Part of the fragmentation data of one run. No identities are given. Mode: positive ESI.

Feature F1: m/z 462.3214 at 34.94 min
"m/z","abundance"
"222.2625","6"
"225.1765","14"
"290.2422","4"
"333.3124","27"
"345.2825","5"
"389.2299","38"
"444.6749","39"
"445.4037","100"

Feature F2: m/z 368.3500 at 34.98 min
"m/z","abundance"
"129.0156","9"
"180.1748","10"
"182.2159","7"
"205.1909","7"
"209.2506","7"
"214.2381","9"
"281.3521","12"
"283.1175","14"
"308.3049","21"
"309.3855","18"
"311.1066","29"
"312.3397","40"
"327.2571","21"
"331.8220","8"
"338.3534","7"
"351.4065","100"

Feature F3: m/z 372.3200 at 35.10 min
"m/z","abundance"
"111.0854","6"
"129.0798","28"
"130.0703","13"
"147.1527","24"
"148.1813","11"
"242.2394","23"
"259.3107","76"
"260.3265","100"
"316.2424","6"
"327.2741","6"
"355.3867","13"
"356.3913","6"

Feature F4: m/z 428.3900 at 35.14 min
"m/z","abundance"
"302.3180","6"
"315.2582","6"
"319.0377","37"
"341.0923","19"
"343.3222","11"
"352.6647","5"
"365.3158","9"
"368.4187","13"
"369.2033","4"
"371.4379","5"
"372.4513","13"
"383.4584","11"
"398.7251","7"
"410.4745","100"
"411.4141","42"

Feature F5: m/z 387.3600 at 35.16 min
"m/z","abundance"
"219.1983","15"
"289.3564","6"
"303.3116","9"
"329.3969","7"
"331.2773","31"
"341.3091","6"
"351.3374","6"
"355.3969","5"
"369.4532","100"
"370.4155","26"

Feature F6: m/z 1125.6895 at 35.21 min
"m/z","abundance"
"265.2846","33"
"519.5299","33"
"711.6085","29"
"757.7872","41"
"843.9319","45"
"939.8247","34"
"963.9678","45"
"995.6929","61"
"997.5573","33"
"1040.9937","100"
"1065.7428","38"
"1073.4026","54"
"1081.4645","43"
"1089.4572","60"
"1090.1384","34"
"1096.4713","39"
"1107.6273","75"
"1108.8691","34"

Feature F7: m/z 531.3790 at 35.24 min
"m/z","abundance"
"227.0826","8"
"321.1246","21"
"363.1357","4"
"377.1873","100"
"419.1972","17"
"433.2492","18"

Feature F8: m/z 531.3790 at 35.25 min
"m/z","abundance"
"419.3623","7"
"474.7115","6"
"475.4664","100"
"489.5457","5"

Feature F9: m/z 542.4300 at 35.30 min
"m/z","abundance"
"123.1168","35"
"124.1201","17"
"283.2634","3"
"284.2666","5"
"300.2897","3"
"301.2931","6"
"340.3211","34"
"341.3241","72"
"342.3271","51"
"542.4312","100"

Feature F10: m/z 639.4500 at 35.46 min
"m/z","abundance"
"228.2664","28"
"256.2277","31"
"354.6777","9"
"383.2981","9"
"385.0925","11"
"406.9232","9"
"420.6929","9"
"540.0168","7"
"551.5702","9"
"554.2755","8"
"576.6389","8"
"579.6188","15"
"580.9520","14"
"581.7692","100"
"583.5190","55"
"621.5073","46"
"622.5399","15"
"630.8022","8"

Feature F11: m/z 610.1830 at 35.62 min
"m/z","abundance"
"149.0447","21"
"167.0552","8"
"221.0839","29"
"239.0946","18"
"281.0509","14"
"285.0094","42"
"299.0615","28"
"344.9757","7"
"355.0695","100"
"400.9844","11"
"415.0358","9"
"418.9948","9"

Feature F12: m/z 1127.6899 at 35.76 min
"m/z","abundance"
"421.2434","9"
"587.6509","10"
"686.6636","12"
"737.6096","8"
"860.0665","9"
"908.6719","8"
"927.8513","8"
"961.6442","7"
"1027.0283","16"
"1039.8300","7"
"1042.7585","14"
"1043.4163","7"
"1055.9495","8"
"1069.7761","9"
"1085.4701","8"
"1092.0667","24"
"1109.9729","17"
"1127.7001","100"

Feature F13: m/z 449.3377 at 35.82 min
"m/z","abundance"
"109.1123","37"
"123.1522","90"
"137.1806","26"
"165.1910","23"
"347.4173","48"
"351.4339","19"
"375.0381","25"
"385.3913","20"
"387.3808","21"
"390.2595","43"
"391.4828","100"
"393.4780","76"
"405.6825","74"
"407.3274","24"
"430.7044","43"
"433.2661","41"

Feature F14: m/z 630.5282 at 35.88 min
"m/z","abundance"
"431.5007","4"
"518.6326","100"
"544.6623","5"

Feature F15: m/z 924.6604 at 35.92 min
"m/z","abundance"
"171.1377","16"
"227.2001","100"
"283.2629","18"

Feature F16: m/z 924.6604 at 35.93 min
"m/z","abundance"
"359.4271","8"
"443.4998","4"
"469.5213","5"
"513.6217","5"
"543.6154","5"
"575.6995","5"
"587.6399","5"
"739.9065","5"
"823.6151","4"
"839.6692","8"
"906.5894","11"
"907.8696","100"

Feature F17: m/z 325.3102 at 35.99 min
"m/z","abundance"
"86.9644","12"
"121.9829","14"
"132.1593","47"
"142.9318","18"
"158.1476","12"
"207.2535","16"
"224.2453","24"
"239.8022","29"
"242.7729","26"
"244.0259","11"
"259.1900","100"
"270.3347","17"
"291.3596","39"
"295.0635","16"
"309.3703","91"

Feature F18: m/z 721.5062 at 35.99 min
"m/z","abundance"
"184.0731","100"
"185.0768","8"

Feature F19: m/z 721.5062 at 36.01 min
"m/z","abundance"
"184.1530","100"
"185.2298","25"
"577.6969","18"
"578.9258","17"
"606.8324","42"
"609.7329","19"
"623.6742","63"
"636.0691","24"
"637.0638","17"
"650.3109","29"
"661.3785","44"
"663.7336","52"
"677.5094","17"
"686.8691","16"
"689.8198","25"
"702.9564","47"
"703.7428","87"
"704.6912","41"

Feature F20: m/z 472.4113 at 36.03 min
"m/z","abundance"
"188.2201","29"
"230.2601","10"
"248.1835","19"
"346.4048","12"
"386.3660","37"
"387.3540","22"
"388.2187","9"
"411.9817","8"
"412.8966","12"
"414.6696","15"
"416.4938","22"
"427.5152","46"
"437.4782","25"
"440.4952","14"
"454.5227","88"
"455.5232","100"
"456.2361","8"
"463.7668","13"

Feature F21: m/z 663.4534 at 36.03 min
"m/z","abundance"
"383.1402","24"
"439.2029","100"
"495.2650","86"
"551.3289","22"

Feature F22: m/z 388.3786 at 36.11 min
"m/z","abundance"
"301.2895","6"
"304.3731","5"
"328.2876","6"
"330.3803","5"
"331.2308","9"
"332.3454","16"
"342.3785","4"
"343.3958","10"
"344.2812","5"
"356.6957","5"
"370.3963","85"
"371.4086","100"
"372.2744","4"

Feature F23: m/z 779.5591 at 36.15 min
"m/z","abundance"
"283.1853","20"
"394.7906","21"
"655.8286","34"
"667.9169","19"
"681.7689","47"
"692.8649","39"
"694.2194","53"
"705.8347","20"
"716.5944","22"
"719.5609","49"
"720.6586","71"
"721.6466","60"
"740.1417","27"
"743.7412","39"
"744.6677","26"
"761.7163","100"
"762.7330","53"
"770.9391","29"

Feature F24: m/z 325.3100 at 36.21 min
"m/z","abundance"
"100.1180","6"
"136.8629","4"
"143.0917","7"
"170.1450","7"
"179.9247","11"
"191.2179","6"
"205.2590","8"
"210.2509","8"
"213.1114","9"
"220.1403","5"
"238.1662","4"
"258.0958","100"
"259.0332","10"
"267.2966","13"
"279.3515","9"
"294.6806","5"

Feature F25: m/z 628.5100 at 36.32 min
"m/z","abundance"
"431.5053","46"
"474.6755","13"
"487.7494","13"
"500.7115","14"
"516.5859","29"
"517.6599","100"
"542.8521","13"
"543.7213","50"
"556.7572","10"
"557.7748","15"
"572.6874","8"
"573.6835","8"
"595.7109","10"
"596.8206","9"
"610.7310","50"
"611.8739","17"
"613.7091","74"
"614.7684","21"

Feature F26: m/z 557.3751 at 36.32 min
"m/z","abundance"
"295.1455","20"
"389.1872","10"
"445.2497","100"
"501.3122","94"
"557.3745","27"

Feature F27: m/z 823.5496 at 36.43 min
"m/z","abundance"
"255.3017","16"
"287.1059","20"
"525.9206","17"
"559.3867","14"
"639.8372","14"
"682.7202","15"
"683.5817","15"
"693.8035","13"
"736.8149","18"
"738.6719","19"
"744.0647","36"
"763.8114","100"
"764.7057","77"
"765.5148","27"
"781.0851","15"
"787.7170","19"
"788.6334","17"
"805.8427","95"

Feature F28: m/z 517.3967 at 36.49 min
"m/z","abundance"
"362.4263","6"
"390.4752","6"
"431.5300","100"
"461.5237","22"
"499.5695","11"

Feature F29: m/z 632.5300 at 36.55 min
"m/z","abundance"
"364.2771","2"
"365.2823","3"
"431.3322","1"
"432.3383","3"
"433.3417","6"
"434.3438","4"
"476.4007","5"
"477.4055","12"
"478.4093","10"
"518.3985","2"
"519.4043","7"
"520.4084","12"
"545.4659","1"
"546.4695","3"
"558.4713","1"
"560.4878","1"
"617.5106","1"
"632.5339","100"

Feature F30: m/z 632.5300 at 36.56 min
"m/z","abundance"
"434.5006","9"
"489.6645","7"
"490.7006","5"
"519.6215","94"
"520.6144","100"
"545.6901","9"
"546.6863","14"

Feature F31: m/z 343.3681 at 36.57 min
"m/z","abundance"
"109.1016","5"
"259.2050","27"
"299.3120","4"
"311.2957","6"
"312.2973","100"

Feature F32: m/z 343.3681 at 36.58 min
"m/z","abundance"
"76.0819","7"
"119.1563","6"
"128.0637","5"
"175.1648","12"
"201.1659","4"
"213.7776","5"
"217.2379","29"
"243.2490","27"
"255.1390","8"
"258.0747","5"
"259.2975","100"
"269.7026","6"
"283.1918","14"
"284.2173","6"
"287.3021","38"
"298.6876","18"
"311.3771","34"
"341.4081","4"

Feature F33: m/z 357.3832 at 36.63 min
"m/z","abundance"
"115.1172","63"
"129.0706","17"
"138.1614","20"
"171.0373","20"
"189.2004","19"
"191.2141","32"
"217.2439","53"
"245.2636","100"
"267.1932","18"
"269.1967","45"
"281.2492","16"
"283.7612","54"
"285.7145","33"
"299.1678","78"
"302.3406","29"
"321.2985","18"
"330.7318","22"
"348.8228","52"

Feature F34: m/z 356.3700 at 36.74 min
"m/z","abundance"
"156.1744","31"
"184.2057","100"
"188.1999","10"
"212.2368","96"
"216.2321","9"
"240.2684","24"
"282.3154","5"
"284.3308","38"
"285.0096","6"
"286.0089","15"
"300.3256","35"
"326.3405","7"
"338.3442","26"
"338.3759","29"

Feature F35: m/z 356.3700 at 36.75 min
"m/z","abundance"
"175.1918","62"
"213.2647","62"
"228.2865","47"
"242.2176","50"
"267.2171","95"
"270.0954","62"
"271.2568","42"
"297.3443","65"
"301.3658","100"
"311.3839","40"
"313.7043","64"
"326.3395","96"
"337.7772","70"
"340.3070","35"
"341.0535","36"
"354.6532","62"

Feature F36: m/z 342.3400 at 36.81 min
"m/z","abundance"
"257.1741","5"
"309.7583","5"
"312.3107","100"
"325.3817","37"

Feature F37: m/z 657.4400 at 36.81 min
"m/z","abundance"
"95.0854","87"
"109.1015","100"
"154.1232","50"
"180.8547","55"
"236.0004","55"
"398.8620","59"
"614.3038","62"

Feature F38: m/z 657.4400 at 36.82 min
"m/z","abundance"
"253.2863","13"
"485.8256","13"
"537.7266","52"
"545.7245","17"
"554.4849","15"
"559.8435","22"
"572.2927","34"
"596.4646","13"
"597.5355","39"
"598.5833","17"
"599.7189","53"
"600.7443","16"
"611.8898","15"
"613.5070","14"
"629.3764","14"
"639.5948","100"
"640.6647","65"
"645.6266","19"

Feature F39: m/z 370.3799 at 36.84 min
"m/z","abundance"
"129.0861","4"
"147.0875","6"
"195.0393","7"
"241.2582","6"
"287.2952","6"
"311.2336","5"
"329.1182","32"
"353.4247","70"
"354.2538","8"
"355.2014","100"

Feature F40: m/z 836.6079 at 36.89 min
"m/z","abundance"
"227.2843","100"
"227.9405","11"
"487.5078","5"
"818.9471","4"
"819.8440","24"

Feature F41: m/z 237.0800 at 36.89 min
"m/z","abundance"
"116.9680","85"
"134.9785","10"
"195.0358","100"
"237.0829","7"

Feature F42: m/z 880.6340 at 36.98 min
"m/z","abundance"
"171.1378","23"
"227.2003","100"
"283.2632","23"

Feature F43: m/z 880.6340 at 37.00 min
"m/z","abundance"
"283.3112","100"
"283.9151","5"
"793.7874","8"
"862.9813","16"
"863.8397","60"

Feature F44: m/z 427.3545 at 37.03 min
"m/z","abundance"
"129.0805","12"
"171.1274","5"
"183.2209","20"
"184.2179","8"
"315.2871","44"
"324.3999","5"
"339.3951","4"
"353.7245","5"
"368.4451","6"
"371.4353","100"
"399.3872","5"
"408.7532","19"
"418.8772","7"

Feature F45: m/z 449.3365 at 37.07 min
"m/z","abundance"
"163.2075","26"
"285.3376","19"
"321.3904","21"
"347.4037","24"
"365.4043","22"
"385.6833","17"
"389.4562","91"
"391.4645","100"
"392.4418","33"
"393.4192","39"
"407.4108","25"
"413.6509","77"
"417.5126","30"
"419.6510","26"
"421.4213","18"
"432.4541","96"
"433.2958","34"
"447.7123","22"

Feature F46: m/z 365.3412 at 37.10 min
"m/z","abundance"
"95.0856","50"
"97.1012","40"
"109.1012","87"
"111.1168","29"
"113.0597","100"
"123.0804","35"
"123.1168","87"
"127.0752","35"
"137.0960","44"
"137.1324","75"
"141.0910","27"
"151.1118","26"
"151.1480","53"
"155.1066","32"
"165.1636","29"
"294.2790","34"
"347.3304","29"
"365.3369","66"

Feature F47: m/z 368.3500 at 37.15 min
"m/z","abundance"
"95.0855","5"
"97.1011","6"
"98.0600","10"
"99.0440","6"
"109.1011","10"
"123.1169","5"
"270.3151","21"
"322.3467","33"
"323.3304","30"
"340.3570","16"
"350.3414","100"

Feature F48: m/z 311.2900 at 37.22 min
"m/z","abundance"
"127.1493","32"
"143.1687","27"
"239.2241","68"
"241.0232","100"
"253.2139","100"
"254.2606","36"

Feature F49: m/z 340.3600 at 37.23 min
"m/z","abundance"
"102.1381","5"
"111.0078","9"
"140.1826","12"
"254.7526","9"
"279.3278","7"
"280.3232","25"
"283.3316","20"
"313.2087","30"
"313.8190","18"
"323.3869","100"
"325.2390","25"

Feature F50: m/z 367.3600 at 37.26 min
"m/z","abundance"
"95.1113","5"
"97.1256","6"
"109.1128","10"
"111.0863","8"
"123.1596","11"
"137.1371","10"
"149.1469","16"
"151.1509","5"
"163.2055","6"
"167.1112","7"
"177.2111","8"
"191.2056","27"
"233.2821","8"
"283.3416","6"
"331.4048","47"
"339.3372","4"
"349.4161","100"
"350.3864","7"

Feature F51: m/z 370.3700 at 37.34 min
"m/z","abundance"
"113.8958","12"
"118.1480","13"
"123.1557","6"
"195.0485","26"
"244.2849","5"
"250.2723","4"
"252.0045","4"
"253.1627","4"
"260.2490","4"
"285.1735","6"
"295.0317","11"
"310.2896","18"
"311.2414","13"
"313.2758","8"
"314.3534","10"
"326.7446","7"
"328.9980","100"
"362.4333","5"

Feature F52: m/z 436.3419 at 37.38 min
"m/z","abundance"
"391.3727","100"
"392.1427","5"

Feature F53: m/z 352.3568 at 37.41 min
"m/z","abundance"
"109.1459","7"
"115.1420","5"
"151.1049","5"
"335.4083","100"
"336.1162","10"

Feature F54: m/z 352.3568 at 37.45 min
"m/z","abundance"
"83.1117","92"
"114.1272","56"
"123.1418","73"
"156.1117","100"
"213.1059","52"
"222.2390","65"
"227.0147","41"
"240.9161","60"
"255.1808","58"
"269.1575","90"
"283.3029","59"
"297.3398","32"

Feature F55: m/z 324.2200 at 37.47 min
"m/z","abundance"
"111.1416","7"
"123.1661","8"
"170.1930","4"
"198.2546","7"
"222.1233","5"
"238.8679","5"
"278.2031","6"
"279.2740","69"
"280.2477","7"
"288.3349","4"
"296.2924","6"
"306.3547","100"

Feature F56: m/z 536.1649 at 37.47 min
"m/z","abundance"
"149.0446","55"
"167.0552","22"
"221.0837","10"
"223.0632","8"
"225.0424","7"
"239.0945","6"
"281.0507","51"
"299.0614","100"
"341.0175","6"
"344.9757","32"
"359.0280","15"
"415.0357","15"

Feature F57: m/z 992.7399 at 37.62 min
"m/z","abundance"
"277.3116","56"
"295.2796","46"
"333.3884","17"
"369.4081","17"
"507.6158","13"
"515.5447","19"
"517.5939","26"
"533.5938","25"
"535.5094","31"
"553.6034","18"
"627.6418","100"
"645.6876","91"
"663.6948","23"
"811.8904","13"
"921.9430","18"
"940.0978","13"
"974.9965","13"
"976.0515","23"

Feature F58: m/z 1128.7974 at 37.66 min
"m/z","abundance"
"256.2345","12"
"343.2885","4"
"359.4084","8"
"387.4688","18"
"481.5286","4"
"515.7336","5"
"531.5763","5"
"557.6498","4"
"573.7421","4"
"601.6490","5"
"619.7433","8"
"629.7872","4"
"857.9261","5"
"885.9373","10"
"1111.4550","25"
"1112.2161","100"

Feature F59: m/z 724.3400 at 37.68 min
"m/z","abundance"
"496.8387","8"
"599.6843","21"
"600.6920","14"
"603.6921","12"
"604.5380","9"
"625.7511","100"
"626.7674","35"
"638.8777","9"
"661.6346","9"
"664.6055","14"
"665.7643","15"
"666.7300","9"
"679.3313","15"
"681.7231","19"
"692.6810","9"
"705.9062","27"
"706.7048","50"
"707.7827","25"

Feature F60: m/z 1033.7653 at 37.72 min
"m/z","abundance"
"251.1165","43"
"606.4303","32"
"655.2618","45"
"735.7648","33"
"811.4386","38"
"818.7075","49"
"857.8215","59"
"872.8120","49"
"931.1024","43"
"946.2516","53"
"948.8469","100"
"952.0677","64"
"974.8350","39"
"975.7786","37"
"997.9319","56"
"1007.2747","42"
"1015.9136","99"
"1016.8569","37"

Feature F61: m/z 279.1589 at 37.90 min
"m/z","abundance"
"149.1178","16"
"205.1381","100"
"205.7443","14"

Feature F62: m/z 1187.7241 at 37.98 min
"m/z","abundance"
"352.1971","13"
"383.4051","11"
"533.4904","18"
"705.3732","11"
"863.7976","10"
"867.4852","14"
"872.1045","13"
"897.0066","14"
"1029.3212","11"
"1030.0096","17"
"1044.9237","15"
"1045.9347","32"
"1101.2856","11"
"1102.9563","14"
"1130.2483","32"
"1156.3105","20"
"1170.0244","100"
"1178.6110","17"

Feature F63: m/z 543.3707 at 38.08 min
"m/z","abundance"
"341.3847","7"
"385.4320","7"
"417.4901","8"
"425.5187","7"
"480.5713","14"
"482.6923","9"
"483.5255","17"
"485.4126","31"
"486.4192","7"
"487.4573","55"
"496.5817","10"
"497.5142","12"
"498.5435","31"
"507.6101","18"
"508.5958","22"
"524.7156","33"
"525.6095","100"
"526.4114","61"

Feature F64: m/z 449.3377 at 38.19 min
"m/z","abundance"
"123.1617","70"
"137.1613","21"
"179.2229","36"
"191.2445","32"
"306.7998","19"
"323.3890","40"
"327.3883","24"
"364.0360","32"
"371.4336","26"
"389.3760","97"
"390.4218","25"
"393.3730","100"
"405.3593","23"
"407.4784","59"
"414.3889","21"
"430.7398","63"
"433.3969","47"
"440.7909","37"

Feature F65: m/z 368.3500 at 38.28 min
"m/z","abundance"
"149.1525","6"
"351.1986","100"

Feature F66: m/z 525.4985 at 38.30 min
"m/z","abundance"
"239.2725","6"
"351.6659","7"
"451.0242","5"
"451.7697","10"
"462.4790","11"
"465.5544","31"
"466.6963","6"
"467.5117","31"
"469.4772","23"
"470.5667","5"
"480.7703","19"
"481.7089","7"
"483.9467","12"
"489.8477","11"
"493.6913","9"
"507.5666","100"
"508.4660","58"
"509.1932","19"

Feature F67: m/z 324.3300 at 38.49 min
"m/z","abundance"
"111.1347","67"
"126.0760","8"
"151.1914","9"
"175.0893","9"
"195.1877","18"
"211.1383","11"
"213.1455","7"
"221.0023","18"
"239.1870","8"
"263.2996","12"
"264.1876","24"
"268.3280","100"
"279.2722","95"
"297.2542","8"

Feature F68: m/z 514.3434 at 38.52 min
"m/z","abundance"
"402.3864","18"
"458.4438","100"
"497.5327","5"

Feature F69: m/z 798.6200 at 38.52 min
"m/z","abundance"
"184.0730","74"
"199.1687","8"
"200.1725","5"
"227.2001","100"
"228.2035","69"
"229.2064","20"
"255.2312","7"
"256.2344","5"

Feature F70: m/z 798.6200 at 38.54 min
"m/z","abundance"
"184.1002","29"
"227.2622","100"
"228.2830","75"
"229.2682","27"
"255.2913","7"
"360.3785","5"
"591.6006","5"
"613.7948","5"
"615.7180","4"
"657.8444","5"
"713.6805","7"
"739.7416","24"
"740.7115","4"
"762.5988","5"
"764.8059","10"
"780.7996","45"
"781.8811","19"

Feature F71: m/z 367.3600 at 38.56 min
"m/z","abundance"
"109.1458","61"
"123.1126","47"
"125.0476","45"
"137.1616","36"
"139.1658","22"
"149.1470","79"
"153.1772","18"
"191.2094","100"
"195.2397","24"
"207.2062","19"
"269.2626","32"
"283.3121","56"
"307.3747","28"
"311.3550","80"
"339.3188","26"
"350.3905","30"

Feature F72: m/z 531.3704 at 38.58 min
"m/z","abundance"
"221.2359","12"
"233.2072","10"
"257.2881","5"
"293.3219","7"
"459.4774","4"
"468.5090","5"
"473.5612","20"
"474.5074","10"
"475.4476","9"
"487.4186","8"
"494.0235","9"
"495.6693","5"
"499.0611","10"
"501.6023","4"
"513.5079","100"
"514.5200","12"

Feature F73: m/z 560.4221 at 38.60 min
"m/z","abundance"
"222.2056","7"
"223.2821","6"
"415.4621","6"
"442.4456","11"
"473.4651","100"
"475.1443","9"
"497.5228","18"
"498.5655","7"
"499.5396","7"
"500.4962","11"
"503.5642","11"
"504.4496","14"
"515.5153","75"
"517.4718","9"
"525.5266","8"
"541.6151","46"
"542.6566","63"
"543.6057","21"

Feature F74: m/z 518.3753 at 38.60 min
"m/z","abundance"
"361.1926","65"
"417.2552","100"
"473.3177","53"

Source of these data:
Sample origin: Homo sapiens
Mass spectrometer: LTQ Orbitrap Velos
Preparation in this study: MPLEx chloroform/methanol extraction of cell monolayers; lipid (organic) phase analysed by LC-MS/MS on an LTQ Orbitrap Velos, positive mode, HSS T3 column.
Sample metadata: time: 48 h; treatment: mock infection; material: primary human airway epithelial cells; method: lipidomics LC-MS/MS positive mode, HSS T3 column, LTQ Orbitrap Velos
Title: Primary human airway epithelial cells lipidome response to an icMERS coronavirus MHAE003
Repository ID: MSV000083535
